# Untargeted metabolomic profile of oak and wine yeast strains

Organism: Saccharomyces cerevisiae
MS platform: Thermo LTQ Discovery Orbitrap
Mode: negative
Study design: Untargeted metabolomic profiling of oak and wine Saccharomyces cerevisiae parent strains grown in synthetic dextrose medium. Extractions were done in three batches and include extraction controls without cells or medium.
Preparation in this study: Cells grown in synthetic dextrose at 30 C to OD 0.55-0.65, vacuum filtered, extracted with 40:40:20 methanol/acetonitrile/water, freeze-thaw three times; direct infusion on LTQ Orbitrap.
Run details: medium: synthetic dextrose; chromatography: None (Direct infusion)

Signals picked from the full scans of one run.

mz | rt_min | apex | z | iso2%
164.002 | 0.25 | 6.5e4 | - | -
326.109 | 0.25 | 4.3e4 | - | -
93.035 | 0.25 | 3.1e4 | - | -
87.321 | 0.25 | 3.0e4 | - | -
326.561 | 0.26 | 2.1e5 | - | -
325.125 | 0.26 | 1.3e5 | - | -
163.825 | 0.26 | 1.1e5 | - | -
72.814 | 0.26 | 7.6e4 | - | -
163.775 | 0.26 | 6.0e4 | - | -
72.787 | 0.26 | 2.7e4 | - | -
655.142 | 0.26 | 3.6e5 | - | -
655.082 | 0.26 | 2.6e5 | - | -
163.888 | 0.26 | 5.0e4 | - | -
244.893 | 0.26 | 4.9e4 | - | -
270.849 | 0.26 | 4.5e4 | - | -
72.796 | 0.26 | 4.5e4 | - | -
232.929 | 0.26 | 4.3e4 | - | -
81.641 | 0.26 | 2.8e4 | - | -
655.682 | 0.27 | 3.2e5 | - | -
359.119 | 0.27 | 2.8e5 | 1 | -
194.947 | 0.27 | 9.4e4 | - | -
163.959 | 0.27 | 8.6e4 | - | -
163.936 | 0.27 | 8.3e4 | - | -
217.012 | 0.27 | 8.0e4 | - | -
397.075 | 0.27 | 7.4e4 | - | -
72.878 | 0.27 | 6.6e4 | - | -
72.884 | 0.27 | 5.6e4 | - | -
72.868 | 0.27 | 4.6e4 | - | -
699.625 | 0.27 | 4.0e4 | - | -
72.899 | 0.27 | 2.6e4 | - | -
655.301 | 0.28 | 2.5e5 | - | -
163.927 | 0.28 | 1.4e5 | - | -
163.931 | 0.28 | 1.2e5 | - | -
156.991 | 0.28 | 1.2e5 | - | -
72.857 | 0.28 | 1.0e5 | - | -
158.970 | 0.28 | 8.6e4 | - | -
254.968 | 0.28 | 5.7e4 | - | -
183.018 | 0.28 | 4.1e4 | - | -
115.077 | 0.28 | 2.8e4 | - | -
655.421 | 0.29 | 4.7e5 | 3 | -
